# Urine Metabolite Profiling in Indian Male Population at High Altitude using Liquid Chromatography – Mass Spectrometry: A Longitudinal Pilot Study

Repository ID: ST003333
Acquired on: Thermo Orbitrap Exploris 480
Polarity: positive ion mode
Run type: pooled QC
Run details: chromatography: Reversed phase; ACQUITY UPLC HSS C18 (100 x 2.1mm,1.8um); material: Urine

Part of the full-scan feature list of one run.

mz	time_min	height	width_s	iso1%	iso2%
193.0971	2.37	1.2e7	10	11	-
313.1758	2.37	1.2e7	9	13	-
276.1441	2.37	1.1e7	24	13	-
192.0655	2.39	1.7e7	9	13	-
694.2450	2.39	1.1e7	7	32	-
182.0924	2.39	4.4e6	11	-	-
255.1584	2.39	2.9e6	6	-	-
195.1128	2.39	2.5e6	7	-	-
177.1022	2.41	4.1e6	7	-	-
283.1401	2.42	2.1e7	12	15	-
303.0710	2.44	6.3e6	10	14	-
146.0600	2.44	5.0e6	10	14	-
231.0798	2.44	3.6e6	7	-	-
105.0368	2.44	2.8e6	6	-	-
430.1643	2.44	2.6e6	6	-	-
387.1585	2.45	1.7e7	7	21	-
752.2325	2.45	9.5e6	6	35	9
194.1036	2.45	7.2e6	8	9	-
131.0491	2.45	5.3e6	6	-	-
733.2923	2.45	4.7e6	8	43	13
551.1695	2.45	4.6e6	7	28	-
314.1711	2.45	4.2e6	6	24	-
180.0688	2.45	3.6e6	9	-	-
953.2963	2.45	3.4e6	7	49	-
382.1974	2.45	3.0e6	8	22	-
173.1648	2.45	2.9e6	7	-	-
112.0393	2.45	2.8e6	9	-	-
178.0896	2.45	2.6e6	8	-	-
241.1183	2.45	2.4e6	14	-	-
121.0841	2.47	1.6e7	6	4	-
149.0597	2.47	8.2e6	9	12	-
331.1652	2.47	6.4e6	7	24	-
244.0614	2.47	5.9e6	11	13	-
389.1317	2.47	3.1e6	14	-	-
186.0583	2.47	2.5e6	8	-	-
154.0862	2.47	2.5e6	15	-	-
103.0542	2.49	5.8e6	9	15	-
166.0906	2.49	4.3e6	8	-	-
238.1074	2.49	2.6e6	7	-	-
166.0825	2.50	4.7e6	6	-	-
436.1862	2.50	3.6e6	10	-	-
289.1475	2.52	4.1e6	9	-	-
210.0761	2.52	2.7e6	14	-	-
468.1978	2.52	2.6e6	7	21	-
468.1865	2.52	2.5e6	6	-	-
190.1074	2.54	5.9e6	10	9	-
267.1703	2.55	7.3e6	10	15	-
172.0968	2.55	5.6e6	12	-	-
292.1027	2.55	3.3e6	11	12	-
651.2253	2.57	4.1e6	6	25	-
294.1085	2.57	3.3e6	12	-	-
167.0563	2.58	2.0e7	7	7	-
285.0830	2.60	1.7e7	7	12	-
198.0873	2.60	8.6e6	8	8	-
307.0649	2.60	2.8e6	7	-	-
569.1586	2.60	2.5e6	6	23	-
249.0904	2.62	4.9e6	10	11	-
261.0904	2.62	4.7e6	8	-	-
324.1013	2.63	6.3e6	10	17	-
121.0720	2.65	1.1e7	7	-	-
301.1394	2.65	5.3e6	8	12	15
146.0812	2.65	5.2e6	33	-	-
330.0820	2.65	3.1e6	10	16	-
334.1609	2.66	2.7e6	9	13	-
171.0877	2.68	1.6e7	7	7	-
199.0826	2.68	1.0e7	7	9	-
311.1272	2.68	3.5e6	7	19	-
328.1391	2.68	3.3e6	10	17	-
181.0642	2.68	3.2e6	8	-	-
224.0666	2.70	1.0e7	7	11	-
180.0655	2.70	6.6e6	23	-	-
128.0454	2.70	6.1e6	18	5	-
168.0655	2.70	3.8e6	12	9	-
263.0751	2.70	3.5e6	7	-	-
300.0570	2.71	1.0e7	9	8	9
220.0638	2.71	1.0e7	9	6	6
292.2020	2.71	4.1e6	11	24	-
338.0871	2.71	3.9e6	12	18	-
322.0390	2.71	3.2e6	8	-	-
540.1430	2.71	3.2e6	6	25	-
190.0532	2.71	3.0e6	9	-	-
165.0658	2.73	2.2e7	8	8	-
159.0652	2.73	2.5e6	15	-	-
277.0853	2.76	5.6e6	8	12	-
302.1598	2.76	4.0e6	18	17	-
114.0550	2.76	2.7e6	35	-	-
269.1496	2.76	2.7e6	9	14	-
210.0761	2.76	2.6e6	8	-	-
173.1284	2.78	1.9e7	9	9	-
199.1077	2.78	1.8e7	4	10	-
127.0389	2.78	9.3e6	5	-	-
228.1343	2.78	6.4e6	10	10	-
140.0342	2.78	2.5e6	14	-	-
264.0900	2.79	5.9e6	10	13	-
375.2239	2.79	3.4e6	10	22	-
266.0693	2.79	3.1e6	11	9	-
180.0655	2.81	7.1e6	8	-	-
200.0553	2.81	6.5e6	9	11	-
182.0448	2.81	4.0e6	10	11	-
121.0720	2.83	1.1e7	10	-	-
